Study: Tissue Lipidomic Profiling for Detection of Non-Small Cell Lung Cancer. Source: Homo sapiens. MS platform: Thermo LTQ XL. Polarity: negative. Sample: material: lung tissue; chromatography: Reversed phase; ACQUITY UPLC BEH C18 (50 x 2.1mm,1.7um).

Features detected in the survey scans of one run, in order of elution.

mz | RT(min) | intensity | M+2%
495.3154 | 2.56 | 2.3e5 | -
116.0241 | 2.58 | 5.1e5 | -
551.3595 | 2.58 | 1.7e5 | -
758.4991 | 2.58 | 1.1e5 | -
1074.9179 | 2.58 | 6.8e4 | -
205.9182 | 2.58 | 5.3e4 | -
661.4000 | 2.60 | 5.0e4 | -
140.0242 | 2.62 | 2.6e5 | -
562.3836 | 2.62 | 1.5e5 | -
472.3466 | 2.62 | 7.2e4 | -
240.9266 | 2.62 | 4.8e4 | -
580.3627 | 2.65 | 4.2e5 | -
582.4148 | 2.65 | 1.2e5 | -
446.3313 | 2.65 | 1.1e5 | -
606.3789 | 2.69 | 8.9e4 | -
518.3617 | 2.69 | 8.6e4 | -
112.9877 | 2.71 | 5.8e4 | -
117.0275 | 2.75 | 5.2e4 | -
634.4461 | 2.79 | 9.9e4 | -
509.3305 | 2.81 | 2.4e5 | -
494.3623 | 2.81 | 8.6e4 | -
457.1067 | 2.81 | 6.6e4 | -
131.0702 | 2.83 | 5.2e4 | -
607.3857 | 2.85 | 3.3e5 | -
327.2909 | 2.85 | 8.1e4 | -
247.8097 | 2.85 | 5.8e4 | -
544.3777 | 2.85 | 5.4e4 | -
169.0398 | 2.85 | 4.8e4 | -
636.3764 | 2.87 | 1.5e5 | -
104.0240 | 2.87 | 1.4e5 | -
456.1055 | 2.89 | 3.0e5 | -
178.9767 | 2.89 | 1.6e5 | -
559.2170 | 2.89 | 5.9e4 | -
1124.9143 | 2.93 | 1.9e5 | -
236.0286 | 2.93 | 9.4e4 | -
675.4152 | 2.93 | 5.7e4 | -
1078.9078 | 2.93 | 5.5e4 | -
197.9626 | 2.95 | 2.9e5 | -
923.5075 | 2.95 | 7.9e4 | -
1192.9029 | 2.97 | 6.3e4 | -
122.0428 | 2.97 | 5.9e4 | -
219.0413 | 2.99 | 9.8e4 | -
646.4459 | 3.01 | 5.5e4 | -
106.0397 | 3.05 | 2.5e5 | -
120.0554 | 3.05 | 1.7e5 | -
250.0444 | 3.05 | 6.4e4 | -
144.0556 | 3.07 | 3.3e5 | -
195.0245 | 3.07 | 1.4e5 | -
443.2477 | 3.09 | 3.8e5 | 16
165.0400 | 3.09 | 1.5e5 | -
154.9726 | 3.09 | 1.3e5 | -
152.9770 | 3.09 | 1.2e5 | -
917.6066 | 3.09 | 1.2e5 | -
180.9722 | 3.09 | 1.0e5 | -
170.0714 | 3.09 | 9.7e4 | -
729.1791 | 3.09 | 7.5e4 | -
384.9356 | 3.09 | 6.5e4 | -
146.0712 | 3.09 | 6.3e4 | -
1029.5948 | 3.09 | 5.2e4 | -
961.6060 | 3.11 | 4.3e5 | 26
156.0556 | 3.11 | 2.2e5 | -
242.9433 | 3.11 | 8.1e4 | -
191.0354 | 3.11 | 6.4e4 | -
176.9613 | 3.11 | 5.2e4 | -
129.0446 | 3.11 | 4.9e4 | -
951.5770 | 3.13 | 1.5e5 | -
151.0502 | 3.13 | 7.5e4 | -
156.0305 | 3.13 | 6.8e4 | -
139.0501 | 3.13 | 5.8e4 | -
149.0233 | 3.13 | 5.2e4 | -
494.3394 | 3.15 | 3.7e5 | -
146.9648 | 3.15 | 3.5e5 | -
197.8516 | 3.15 | 2.7e5 | -
465.3395 | 3.15 | 2.2e5 | -
978.5961 | 3.15 | 1.7e5 | -
305.9368 | 3.15 | 1.1e5 | -
533.3869 | 3.15 | 9.4e4 | -
913.5850 | 3.15 | 8.9e4 | -
460.3472 | 3.15 | 8.3e4 | -
273.0606 | 3.15 | 7.7e4 | -
739.4562 | 3.15 | 7.4e4 | -
839.4864 | 3.15 | 7.4e4 | -
236.1050 | 3.15 | 6.8e4 | -
221.0824 | 3.15 | 6.5e4 | -
304.9142 | 3.15 | 5.9e4 | -
204.0408 | 3.15 | 5.3e4 | -
201.8472 | 3.15 | 5.3e4 | -
212.9872 | 3.15 | 5.1e4 | -
234.0417 | 3.15 | 4.9e4 | -
122.0347 | 3.17 | 4.3e5 | -
283.2643 | 3.17 | 4.0e5 | -
278.0930 | 3.17 | 3.3e5 | -
461.1447 | 3.17 | 2.8e5 | -
339.2002 | 3.17 | 2.7e5 | -
308.9843 | 3.17 | 2.6e5 | -
139.0059 | 3.17 | 2.5e5 | -
325.1845 | 3.17 | 2.3e5 | -
458.1451 | 3.17 | 2.0e5 | -
242.1760 | 3.17 | 1.7e5 | -
176.8253 | 3.17 | 1.7e5 | -
455.1459 | 3.17 | 1.6e5 | -
441.3391 | 3.17 | 1.5e5 | -
311.1157 | 3.17 | 1.4e5 | -
265.0735 | 3.17 | 1.4e5 | -
463.1470 | 3.17 | 1.3e5 | -
470.1268 | 3.17 | 1.2e5 | -
460.1458 | 3.17 | 1.2e5 | -
135.9698 | 3.17 | 1.1e5 | -
383.3169 | 3.17 | 1.1e5 | -
457.1441 | 3.17 | 1.1e5 | -
575.4684 | 3.17 | 9.7e4 | -
593.4793 | 3.17 | 9.6e4 | -
212.0460 | 3.17 | 9.1e4 | -
271.0743 | 3.17 | 8.3e4 | -
473.2827 | 3.17 | 8.3e4 | -
235.9258 | 3.17 | 7.9e4 | -
248.0287 | 3.17 | 7.4e4 | -
126.0184 | 3.17 | 7.0e4 | -
379.3220 | 3.17 | 6.9e4 | -
162.8925 | 3.17 | 6.0e4 | -
307.9338 | 3.17 | 5.9e4 | -
237.0779 | 3.17 | 5.6e4 | -
787.5137 | 3.17 | 5.4e4 | -
352.9534 | 3.17 | 5.4e4 | -
230.0567 | 3.17 | 5.2e4 | -
212.0823 | 3.17 | 5.1e4 | -
138.0295 | 3.17 | 5.0e4 | -
249.0786 | 3.19 | 4.6e5 | -
174.8281 | 3.19 | 4.0e5 | -
507.3515 | 3.19 | 3.9e5 | -
340.1298 | 3.19 | 3.7e5 | -
265.1480 | 3.19 | 2.9e5 | -
301.0850 | 3.19 | 2.6e5 | -
108.0190 | 3.19 | 2.3e5 | -
595.4951 | 3.19 | 2.1e5 | -
459.1441 | 3.19 | 1.8e5 | -
531.1739 | 3.19 | 1.7e5 | -
383.1898 | 3.19 | 1.7e5 | -
235.0626 | 3.19 | 1.7e5 | -
189.0568 | 3.19 | 1.5e5 | -
311.1688 | 3.19 | 1.4e5 | -
266.0880 | 3.19 | 1.2e5 | -
148.0142 | 3.19 | 1.2e5 | -
187.0412 | 3.19 | 1.1e5 | -
369.1210 | 3.19 | 1.1e5 | -
573.4526 | 3.19 | 1.1e5 | -
116.9272 | 3.19 | 1.1e5 | -
248.0824 | 3.19 | 1.0e5 | -
136.9981 | 3.19 | 9.1e4 | -
212.8489 | 3.19 | 8.9e4 | -
100.9322 | 3.19 | 8.8e4 | -
300.0887 | 3.19 | 8.8e4 | -
153.0295 | 3.19 | 8.0e4 | -
114.9885 | 3.19 | 7.4e4 | -
310.9313 | 3.19 | 6.7e4 | -
360.7149 | 3.19 | 6.5e4 | -
208.0258 | 3.19 | 6.4e4 | -
265.0545 | 3.19 | 6.3e4 | -
245.0579 | 3.19 | 6.2e4 | -
166.0137 | 3.19 | 6.1e4 | -
355.9525 | 3.19 | 5.8e4 | -
274.0736 | 3.19 | 5.7e4 | -
234.0665 | 3.19 | 5.5e4 | -
263.0574 | 3.19 | 5.3e4 | -
780.5184 | 3.19 | 5.3e4 | -
234.0781 | 3.19 | 5.1e4 | -
353.2005 | 3.19 | 5.0e4 | -
624.4256 | 3.21 | 3.5e5 | -
505.3333 | 3.21 | 1.2e5 | -
112.9808 | 3.21 | 9.9e4 | -
765.4719 | 3.21 | 8.8e4 | -
310.1316 | 3.21 | 8.3e4 | -
112.9882 | 3.21 | 7.8e4 | -
250.8469 | 3.21 | 7.7e4 | -
159.9746 | 3.21 | 6.4e4 | -
501.3952 | 3.21 | 6.2e4 | -
219.0671 | 3.21 | 6.0e4 | -
289.0727 | 3.21 | 5.8e4 | -
192.0406 | 3.21 | 5.6e4 | -
175.0140 | 3.21 | 5.5e4 | -
209.8492 | 3.21 | 5.2e4 | -
262.0446 | 3.21 | 5.2e4 | -
226.0617 | 3.21 | 5.2e4 | -
667.0625 | 3.21 | 5.1e4 | -
216.0409 | 3.21 | 5.1e4 | -
151.0138 | 3.21 | 4.8e4 | -
115.9194 | 3.23 | 3.3e5 | -
815.4881 | 3.23 | 2.9e5 | -
650.4411 | 3.23 | 2.3e5 | -
290.0689 | 3.23 | 1.9e5 | -
289.0555 | 3.23 | 1.4e5 | -
180.8586 | 3.23 | 1.2e5 | -
178.8581 | 3.23 | 9.8e4 | -
174.8600 | 3.23 | 7.6e4 | -
281.1049 | 3.23 | 7.5e4 | -
358.9521 | 3.23 | 7.4e4 | -
495.3153 | 3.23 | 7.1e4 | -
309.1744 | 3.23 | 6.8e4 | -
210.0667 | 3.23 | 6.7e4 | -
188.0093 | 3.23 | 6.5e4 | -
